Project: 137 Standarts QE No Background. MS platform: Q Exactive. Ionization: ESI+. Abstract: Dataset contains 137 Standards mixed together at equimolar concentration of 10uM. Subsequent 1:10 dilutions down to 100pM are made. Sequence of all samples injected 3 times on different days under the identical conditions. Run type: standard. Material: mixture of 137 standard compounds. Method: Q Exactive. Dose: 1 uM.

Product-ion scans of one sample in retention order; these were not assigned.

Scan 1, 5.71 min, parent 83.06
80.035 13
83.061 100

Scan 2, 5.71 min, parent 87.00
78.000 26
85.007 100

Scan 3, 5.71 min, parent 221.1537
93.071 3
105.070 2
107.086 3
133.101 2
135.117 4
145.101 12
163.112 100
203.143 4
221.154 12

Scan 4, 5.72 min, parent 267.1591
105.070 49
107.086 55
133.101 50
145.101 100
149.096 60
163.112 98
173.096 68
189.127 53
191.107 59
203.143 48

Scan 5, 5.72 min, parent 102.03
79.019 100
84.053 2
88.024 24
91.002 4

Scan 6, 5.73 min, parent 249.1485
107.086 18
145.101 31
161.096 100
163.112 20
173.096 37
189.127 23
191.107 63
203.143 26
231.138 33
249.148 54

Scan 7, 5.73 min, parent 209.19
83.086 16
95.086 25
107.086 17
109.101 18
121.101 12
125.096 36
133.101 17
135.117 24
153.128 69
209.190 100

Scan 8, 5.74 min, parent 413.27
249.090 19
275.107 22
278.130 43
291.137 100
301.141 28
317.154 20
335.127 33
377.174 61
395.184 25
413.266 34

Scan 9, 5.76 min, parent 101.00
77.997 3
82.011 3
83.050 100
83.086 3
84.089 4
89.003 38
90.001 6
98.008 18
98.018 3
101.003 3

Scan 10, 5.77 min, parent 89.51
75.497 5
77.999 25
87.005 100

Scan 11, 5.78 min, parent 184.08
105.034 85
106.037 100

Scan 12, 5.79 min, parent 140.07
80.946 5
95.050 1
105.034 7
111.969 10
114.089 4
116.966 23
116.973 7
129.028 6
138.033 38
140.068 100

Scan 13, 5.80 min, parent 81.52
79.019 100
79.055 43

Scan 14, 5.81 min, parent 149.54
80.945 6
105.963 28
116.967 26
121.029 41
129.028 25
131.049 5
138.033 100
139.982 14
140.951 11
147.039 97

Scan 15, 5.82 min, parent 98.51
77.999 16
81.070 6
87.005 100
90.948 5
96.010 7

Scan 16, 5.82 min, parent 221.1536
93.071 2
107.086 5
133.101 3
135.117 6
145.101 13
161.133 6
163.112 100
193.158 5
203.143 5
221.154 30

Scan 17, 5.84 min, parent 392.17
149.023 100
150.027 48
167.034 7
262.103 8
272.087 10
286.102 7
288.118 10
304.150 13
331.100 4
332.108 9

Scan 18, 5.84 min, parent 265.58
90.948 4
113.964 100
123.080 3
131.974 25
165.071 3
166.074 3
177.091 4
224.086 3
248.086 22
262.103 3

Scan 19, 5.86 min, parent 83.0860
80.005 5
81.034 6
83.086 100

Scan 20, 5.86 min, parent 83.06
82.014 9
83.050 100
83.061 45
83.086 95

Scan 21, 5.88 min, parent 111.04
78.999 5
83.050 3
87.005 5
88.005 100
93.070 5
97.010 32

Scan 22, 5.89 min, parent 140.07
80.946 10
88.953 2
98.956 2
111.969 19
114.089 2
116.966 33
116.973 13
129.979 2
138.033 20
140.068 100

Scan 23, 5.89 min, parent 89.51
75.497 6
77.999 29
87.005 100
87.506 3

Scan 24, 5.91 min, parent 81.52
79.019 100
79.055 62

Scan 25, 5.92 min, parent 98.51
77.999 18
81.070 7
87.005 100
90.949 8
96.010 7

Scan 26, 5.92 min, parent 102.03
79.019 100
88.024 29

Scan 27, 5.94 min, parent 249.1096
89.977 5
121.102 8
122.925 5
150.068 12
161.096 69
179.071 8
231.138 44
249.110 100

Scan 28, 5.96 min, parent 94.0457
80.035 100
82.014 90
91.001 14
92.000 20

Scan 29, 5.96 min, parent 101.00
83.050 100
83.086 4
89.003 44
98.008 17
101.003 5

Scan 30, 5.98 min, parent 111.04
79.000 4
79.019 2
83.050 4
87.005 5
88.005 100
93.070 4
97.010 25

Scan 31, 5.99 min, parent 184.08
101.950 2
105.034 93
106.037 100
113.964 4
114.966 2
184.084 58

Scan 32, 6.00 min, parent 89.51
75.497 5
77.999 27
87.005 100
87.506 2

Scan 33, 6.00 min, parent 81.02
79.019 4
79.055 14
81.018 100

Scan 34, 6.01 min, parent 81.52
79.019 100
79.055 55

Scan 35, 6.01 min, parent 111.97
88.005 3
88.953 17
89.003 100
98.008 36
107.001 3
107.126 3
111.969 12

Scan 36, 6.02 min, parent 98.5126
77.999 19
81.070 6
87.005 100
90.948 6
96.010 9

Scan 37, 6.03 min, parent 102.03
79.019 100
80.021 3
84.054 3
88.000 3
88.024 23
91.001 2

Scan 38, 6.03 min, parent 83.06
80.035 29
83.061 100

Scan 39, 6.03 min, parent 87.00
78.000 53
80.035 34
82.916 36
85.007 100

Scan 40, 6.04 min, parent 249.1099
150.068 26
159.188 5
161.096 100
231.139 5
249.112 39

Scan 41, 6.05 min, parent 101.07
83.050 100
83.086 3
84.089 4
86.004 3
89.003 22
90.001 14
94.975 2
98.007 3
101.072 22

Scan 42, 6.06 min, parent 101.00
83.050 100
83.086 3
89.003 58
90.001 6
96.007 3
98.008 10
101.003 3

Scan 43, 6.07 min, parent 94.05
80.031 13
80.035 100
82.015 76
92.000 18

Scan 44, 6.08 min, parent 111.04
79.000 2
87.005 5
88.005 100
93.071 2
97.010 31

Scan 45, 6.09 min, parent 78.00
75.497 100
78.000 44

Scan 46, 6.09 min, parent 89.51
75.497 6
77.999 27
87.005 100
87.506 3

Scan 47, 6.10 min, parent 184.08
101.950 8
105.034 90
106.037 100
113.964 4
114.965 3
119.961 3
156.974 2
160.970 2
184.084 64

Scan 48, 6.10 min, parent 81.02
79.018 3
79.055 13
81.018 100

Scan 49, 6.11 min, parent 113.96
79.055 7
90.948 100
91.058 6
96.081 4
108.959 4

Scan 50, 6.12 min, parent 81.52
79.019 100
79.055 48

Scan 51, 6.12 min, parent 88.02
76.998 25
77.002 12
85.007 11
86.007 100
88.022 41

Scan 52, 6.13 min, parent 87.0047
77.999 15
85.008 20
87.005 100

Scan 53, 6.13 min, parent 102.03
79.019 100
84.053 3
88.024 26
91.001 2

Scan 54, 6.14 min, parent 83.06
80.035 12
83.061 100

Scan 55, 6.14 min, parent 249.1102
150.068 26
161.096 100
249.113 38

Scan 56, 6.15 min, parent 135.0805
79.055 28
89.060 9
91.055 8
93.070 26
95.050 33
105.070 6
107.049 48
107.086 100
123.012 6
135.080 82

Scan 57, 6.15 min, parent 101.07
82.012 4
83.050 100
83.086 3
87.002 5
89.002 27
90.001 12
98.008 6
99.006 3
101.071 27

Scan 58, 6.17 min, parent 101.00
82.012 5
83.050 100
87.002 4
89.003 45
90.002 3
98.008 16
101.004 5

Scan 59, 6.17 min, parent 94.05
77.978 11
80.035 100
82.014 61
85.917 11
91.002 21
92.000 17

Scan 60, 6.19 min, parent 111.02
79.000 4
87.005 9
88.005 100
93.070 3
97.010 37

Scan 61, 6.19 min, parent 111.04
79.000 5
79.018 4
87.005 6
88.005 100
93.070 4
97.010 34

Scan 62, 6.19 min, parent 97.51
77.002 13
79.055 9
86.007 100
90.948 9

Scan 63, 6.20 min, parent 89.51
75.497 6
77.999 30
87.005 100
87.506 3

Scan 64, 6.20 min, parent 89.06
77.999 24
86.008 3
87.005 100

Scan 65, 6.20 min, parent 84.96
84.960 100
85.029 24
85.052 3
85.065 22

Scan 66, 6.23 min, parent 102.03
79.019 100
84.053 2
88.024 27
90.001 3

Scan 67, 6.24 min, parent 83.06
80.035 8
83.061 100

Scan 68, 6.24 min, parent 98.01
77.999 13
86.007 3
87.005 100
90.948 11
96.010 3

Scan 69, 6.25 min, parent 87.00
77.999 60
85.008 100

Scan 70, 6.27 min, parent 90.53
79.000 4
79.019 14
84.946 7
87.005 4
88.005 100

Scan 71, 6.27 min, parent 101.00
83.050 100
83.086 5
87.002 3
89.003 51
90.001 11
98.008 20
101.003 4

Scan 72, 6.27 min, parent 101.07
82.012 5
83.050 100
83.086 5
84.090 3
87.007 3
89.003 41
90.001 14
98.008 20
101.072 29

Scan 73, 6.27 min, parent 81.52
79.018 100
79.055 76

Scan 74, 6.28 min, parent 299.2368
85.065 30
135.117 20
147.117 22
149.133 23
159.117 32
161.133 56
171.117 19
175.148 25
281.226 100
299.237 44

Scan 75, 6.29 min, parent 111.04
79.000 5
83.050 2
87.005 4
88.005 100
93.070 3
97.010 34

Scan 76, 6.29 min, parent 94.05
80.035 96
82.014 100
91.001 14
92.000 18

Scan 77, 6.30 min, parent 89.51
75.497 6
77.999 29
87.005 100
87.506 3

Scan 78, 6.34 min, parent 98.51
77.999 14
81.071 6
87.005 100
90.948 7
96.010 6

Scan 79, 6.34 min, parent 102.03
79.019 100
84.053 3
88.024 22

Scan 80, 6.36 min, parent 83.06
80.035 11
83.061 100

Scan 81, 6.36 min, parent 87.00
77.999 82
79.927 39
85.007 100

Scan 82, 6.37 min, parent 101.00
82.012 3
83.050 100
83.086 3
85.915 3
89.003 59
90.001 3
98.008 22
99.007 3
101.004 5

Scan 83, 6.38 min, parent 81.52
79.019 100
79.055 70

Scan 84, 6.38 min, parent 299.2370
85.065 31
147.117 21
149.133 26
159.117 31
161.133 50
171.117 21
175.148 23
185.133 19
281.226 100
299.237 42

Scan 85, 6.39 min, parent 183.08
95.050 2
105.034 100
113.964 31
131.975 5
141.959 11
155.975 4
159.969 7
177.957 2
183.081 34

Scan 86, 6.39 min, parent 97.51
77.002 25
79.055 12
86.007 100
90.948 14

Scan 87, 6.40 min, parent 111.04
78.999 7
79.019 3
87.005 4
88.005 100
93.070 4
97.010 37

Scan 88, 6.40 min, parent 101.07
83.050 100
83.086 3
83.961 3
84.089 4
89.003 37
90.001 14
98.008 7
99.007 5
101.071 34

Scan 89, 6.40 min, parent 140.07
80.946 2
98.976 32
111.969 9
114.089 4
116.966 6
116.974 10
116.986 19
129.979 2
134.996 8
140.068 100

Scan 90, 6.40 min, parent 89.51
75.497 6
77.999 27
87.005 100
87.506 3

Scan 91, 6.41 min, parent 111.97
88.005 10
88.953 13
89.003 100
98.008 34
111.969 9

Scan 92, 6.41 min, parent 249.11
79.946 5
139.958 6
150.068 21
161.096 100

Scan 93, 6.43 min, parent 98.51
77.999 15
81.071 7
87.005 100
90.948 8
96.010 8

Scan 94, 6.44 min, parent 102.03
79.019 100
83.016 3
84.053 4
88.024 23
89.048 3
90.001 4
91.001 5
97.046 3
99.007 3

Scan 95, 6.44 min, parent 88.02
77.002 30
85.007 8
86.007 100
88.022 21

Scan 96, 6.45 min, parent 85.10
84.960 100
85.029 21
85.040 4
85.052 3
85.065 23

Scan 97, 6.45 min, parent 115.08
79.055 4
90.948 8
92.000 5
97.065 100
101.125 3

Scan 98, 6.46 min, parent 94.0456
80.035 100
82.015 26
86.793 10

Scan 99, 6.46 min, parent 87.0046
77.999 30
85.007 50
87.005 100

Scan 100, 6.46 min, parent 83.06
80.035 10
83.061 100
